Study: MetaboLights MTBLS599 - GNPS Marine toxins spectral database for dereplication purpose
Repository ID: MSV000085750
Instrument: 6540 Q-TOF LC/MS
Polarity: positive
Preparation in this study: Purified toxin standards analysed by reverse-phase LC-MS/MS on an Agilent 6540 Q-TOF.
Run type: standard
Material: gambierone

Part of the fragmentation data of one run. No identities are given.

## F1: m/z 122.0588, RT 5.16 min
m/z 62.928=37 67.054=43 69.070=36 70.064=53 71.085=42 77.038=46 81.069=37 89.059=100 91.054=39 119.084=32.

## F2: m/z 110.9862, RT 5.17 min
m/z 62.922=37 67.047=44 70.058=35 71.078=34 77.031=50 81.061=32 87.035=29 89.050=100 91.044=41 95.075=29.

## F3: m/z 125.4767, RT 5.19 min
m/z 62.928=38 67.054=46 70.065=44 71.085=30 77.038=46 79.054=36 81.069=36 87.043=32 89.059=100 91.053=40.

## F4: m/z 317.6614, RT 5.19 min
m/z 62.928=34 67.053=45 69.070=29 70.065=39 71.085=33 77.038=41 79.053=32 81.069=35 89.059=100 91.053=43.

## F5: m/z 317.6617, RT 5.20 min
m/z 62.928=41 67.053=53 69.069=34 70.065=45 71.048=30 71.085=29 77.038=45 87.043=35 89.059=100 91.053=38.

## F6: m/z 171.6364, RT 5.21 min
m/z 67.047=48 69.062=35 70.058=38 71.078=30 77.030=35 81.061=33 87.035=33 89.050=100 91.044=34 95.075=34.

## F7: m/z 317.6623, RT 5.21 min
m/z 62.929=42 67.054=49 69.069=37 70.064=44 71.048=28 71.085=35 77.038=41 81.069=33 89.059=100 91.054=36.

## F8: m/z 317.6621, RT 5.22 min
m/z 62.928=33 67.053=44 69.069=34 70.064=42 71.084=41 73.028=36 77.038=52 81.069=38 89.059=100 91.053=37.

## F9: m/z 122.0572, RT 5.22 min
m/z 60.044=33 62.928=30 67.053=40 69.070=28 70.065=30 71.085=36 77.037=35 81.069=29 89.059=100 91.054=39.

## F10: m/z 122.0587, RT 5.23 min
m/z 60.044=30 62.928=31 67.054=43 70.064=37 71.085=36 77.038=36 79.054=28 81.068=30 89.059=100 91.054=35.

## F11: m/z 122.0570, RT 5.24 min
m/z 60.043=36 62.928=37 67.053=39 70.065=36 71.085=39 79.053=29 81.069=31 87.043=32 89.059=100 91.053=31.

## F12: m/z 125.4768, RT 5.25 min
m/z 60.044=35 62.928=24 67.054=35 69.069=35 70.065=27 71.084=28 81.069=27 89.059=100 91.053=34 95.084=25.

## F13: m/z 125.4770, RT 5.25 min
m/z 60.044=29 62.928=28 67.054=40 69.069=30 70.064=30 71.084=31 77.038=28 79.054=27 89.059=100 91.053=28.

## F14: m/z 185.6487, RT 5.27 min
m/z 60.037=39 62.922=30 67.046=37 69.062=29 70.058=37 71.078=39 77.030=33 81.061=33 89.050=100 91.045=33.

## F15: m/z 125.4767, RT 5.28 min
m/z 60.044=40 62.928=36 67.053=35 69.070=24 70.064=29 71.085=32 77.038=29 81.069=30 89.059=100 91.053=23.

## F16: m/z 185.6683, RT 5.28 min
m/z 60.044=41 62.928=40 67.053=37 69.069=35 70.065=40 71.085=35 77.038=43 87.044=34 89.059=100 91.053=36.

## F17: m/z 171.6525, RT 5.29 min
m/z 60.044=46 62.928=35 67.054=44 69.069=32 70.064=32 71.085=38 73.028=28 77.038=39 89.059=100 91.054=39.

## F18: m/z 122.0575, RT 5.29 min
m/z 60.044=29 62.928=37 67.054=35 69.069=27 70.065=27 71.084=32 77.038=38 81.069=30 89.059=100 91.053=31.

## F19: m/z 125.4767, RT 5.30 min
m/z 60.044=28 62.928=33 67.053=33 70.065=31 71.085=33 77.038=44 79.054=33 81.069=22 89.059=100 91.053=34.

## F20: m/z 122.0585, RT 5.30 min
m/z 62.928=28 67.053=30 70.065=29 71.084=26 77.038=27 79.053=25 81.068=31 87.044=27 89.059=100 91.053=32.

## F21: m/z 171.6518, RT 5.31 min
m/z 62.928=28 67.054=43 69.069=41 70.065=37 71.085=44 77.038=39 89.059=100 91.053=32 95.085=27 133.085=26.

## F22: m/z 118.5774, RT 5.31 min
m/z 65.038=27 67.053=25 69.069=24 70.064=31 71.085=26 73.028=24 77.038=26 81.069=24 89.059=100 91.054=40.

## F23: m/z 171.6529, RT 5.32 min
m/z 62.928=29 67.054=35 69.069=31 70.064=42 71.085=28 77.038=49 79.053=26 81.069=28 89.059=100 91.053=36.

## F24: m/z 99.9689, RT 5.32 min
m/z 62.922=31 67.047=44 69.062=27 70.057=45 71.078=36 77.030=43 81.061=35 89.050=100 91.044=33 95.075=27.

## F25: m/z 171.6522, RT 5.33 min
m/z 62.929=32 65.038=34 67.054=58 69.069=37 70.065=45 71.085=40 77.038=48 79.053=36 89.059=100 91.053=37.

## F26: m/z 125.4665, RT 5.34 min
m/z 62.923=30 65.032=38 67.048=39 70.059=34 71.079=33 77.031=40 79.046=29 81.062=38 89.051=100 91.045=43.

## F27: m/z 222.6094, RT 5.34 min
m/z 62.928=27 65.038=35 67.054=49 69.069=40 70.064=41 71.085=32 77.037=35 81.069=32 89.059=100 91.053=42.

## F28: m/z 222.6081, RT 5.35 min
m/z 62.928=36 65.038=35 67.053=44 69.069=29 70.065=38 71.085=30 77.038=38 81.069=32 89.059=100 91.054=31.

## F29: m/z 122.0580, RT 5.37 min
m/z 62.928=33 65.038=32 67.053=62 69.069=35 70.065=58 71.049=30 71.085=31 77.038=35 81.069=32 89.059=100.

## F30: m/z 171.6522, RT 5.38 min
m/z 62.928=37 67.053=63 69.069=53 70.065=82 71.085=42 77.037=45 81.069=44 88.075=40 89.059=100 91.053=47.

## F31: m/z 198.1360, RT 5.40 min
m/z 62.928=33 67.053=100 69.069=58 70.065=63 77.038=44 79.054=42 81.069=69 89.059=94 91.053=39 95.085=34.

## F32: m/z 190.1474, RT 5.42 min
m/z 67.054=72 69.069=48 70.064=41 71.085=35 73.046=42 77.038=40 79.053=36 81.069=42 89.059=100 91.053=51.

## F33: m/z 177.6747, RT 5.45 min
m/z 62.928=31 67.054=52 69.069=30 70.064=42 71.085=37 77.038=52 81.069=38 89.059=100 91.053=45 95.084=38.

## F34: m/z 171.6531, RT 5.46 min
m/z 62.928=38 67.054=42 69.069=40 70.065=50 71.049=28 77.038=49 79.053=34 81.069=46 89.059=100 91.053=41.

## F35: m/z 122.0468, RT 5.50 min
m/z 62.923=46 67.047=46 69.063=41 70.058=50 71.079=46 77.031=50 81.062=37 89.051=100 91.045=35 95.076=33.

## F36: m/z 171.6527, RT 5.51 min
m/z 67.053=33 70.065=42 71.085=38 77.038=38 81.069=45 87.043=34 89.059=100 91.054=38 95.084=41 133.085=31.

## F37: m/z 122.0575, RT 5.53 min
m/z 62.928=29 67.054=46 69.069=50 70.064=37 77.037=39 81.069=53 87.043=31 89.059=100 91.054=37 95.084=32.

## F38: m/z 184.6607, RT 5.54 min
m/z 62.928=50 67.054=38 69.070=39 70.064=36 71.085=39 77.038=44 81.069=39 89.059=100 91.053=42 95.085=33.

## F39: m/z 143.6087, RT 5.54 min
m/z 62.922=50 67.047=52 69.062=54 70.058=37 71.078=33 77.030=46 87.035=30 89.050=100 91.044=30 95.075=31.

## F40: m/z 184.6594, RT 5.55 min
m/z 62.928=42 67.053=36 69.069=32 70.065=43 71.085=40 77.038=40 81.069=35 87.043=27 89.059=100 91.053=36.

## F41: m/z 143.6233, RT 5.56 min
m/z 62.928=40 67.053=43 69.069=37 70.064=43 71.085=36 77.038=40 81.069=39 87.043=40 89.059=100 91.054=41.

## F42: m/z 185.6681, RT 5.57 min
m/z 62.928=37 67.053=44 69.070=33 70.064=41 71.048=33 71.085=34 77.038=34 89.059=100 91.053=33 95.085=34.

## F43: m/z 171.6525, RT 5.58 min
m/z 62.928=41 67.054=53 69.069=57 70.065=56 71.084=35 77.038=42 81.069=41 87.043=39 89.059=100 91.053=38.

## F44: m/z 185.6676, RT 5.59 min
m/z 62.928=34 67.053=40 69.069=38 70.064=37 71.085=33 77.038=30 79.053=30 81.069=28 89.059=100 95.085=27.

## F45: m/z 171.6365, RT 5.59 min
m/z 62.922=45 67.047=44 69.063=46 70.058=58 71.078=44 73.021=31 77.031=46 81.061=31 89.050=100 91.045=52.

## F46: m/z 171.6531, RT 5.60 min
m/z 62.928=39 67.053=41 69.069=40 70.064=40 71.085=37 77.038=40 81.069=35 87.043=32 89.059=100 91.053=35.

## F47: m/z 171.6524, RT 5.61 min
m/z 62.928=28 67.054=38 69.069=33 70.065=32 71.085=35 77.038=30 81.069=27 88.075=27 89.059=100 91.053=32.

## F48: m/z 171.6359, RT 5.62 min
m/z 62.922=34 67.047=36 69.062=32 70.057=34 71.041=28 71.077=40 77.030=42 81.061=35 89.050=100 91.044=29.

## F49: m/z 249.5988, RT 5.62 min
m/z 62.922=37 67.047=39 69.063=32 70.058=44 71.078=39 77.030=38 81.061=30 87.035=29 89.051=100 95.075=31.

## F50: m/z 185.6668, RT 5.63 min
m/z 62.928=36 67.054=44 69.069=46 70.065=45 71.084=40 77.038=38 81.069=42 89.059=100 91.054=40 95.084=33.

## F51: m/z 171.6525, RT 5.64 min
m/z 62.929=40 67.053=43 69.069=50 70.064=40 71.085=41 77.038=36 79.053=36 81.069=35 89.059=100 91.053=39.

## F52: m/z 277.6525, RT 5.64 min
m/z 67.053=36 69.069=41 70.065=40 71.086=46 77.038=41 81.069=31 87.043=32 89.059=100 91.053=38 95.084=31.

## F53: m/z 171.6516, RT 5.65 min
m/z 67.053=38 69.069=48 70.064=55 71.085=42 77.038=44 81.069=31 87.043=33 89.059=100 91.053=48 95.085=33.

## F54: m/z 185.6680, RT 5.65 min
m/z 62.928=38 67.053=40 69.069=38 70.065=49 71.085=32 77.038=42 81.069=29 87.043=29 89.059=100 91.053=46.

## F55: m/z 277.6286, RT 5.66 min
m/z 62.922=34 67.047=32 69.063=37 70.058=39 71.078=32 77.031=47 81.061=34 87.035=30 89.051=100 91.045=29.

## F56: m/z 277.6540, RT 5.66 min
m/z 62.928=28 67.054=39 69.070=27 70.065=49 71.085=35 77.038=43 79.053=32 87.043=32 89.059=100 91.053=31.

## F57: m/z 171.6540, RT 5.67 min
m/z 62.928=46 67.054=41 69.069=36 70.065=63 71.085=38 77.038=42 79.053=29 81.069=38 89.059=100 91.053=41.

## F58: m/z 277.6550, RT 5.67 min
m/z 62.928=45 67.054=46 69.069=44 70.065=56 71.085=58 77.037=43 79.054=31 88.075=31 89.059=100 91.053=53.

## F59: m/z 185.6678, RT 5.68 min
m/z 62.928=41 67.053=38 69.069=44 70.065=44 71.085=40 73.028=30 77.038=40 79.053=31 89.059=100 91.053=57.

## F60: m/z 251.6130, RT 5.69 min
m/z 62.928=32 67.053=27 69.069=25 70.064=30 71.085=37 77.038=32 81.069=32 88.074=25 89.059=100 91.053=50.
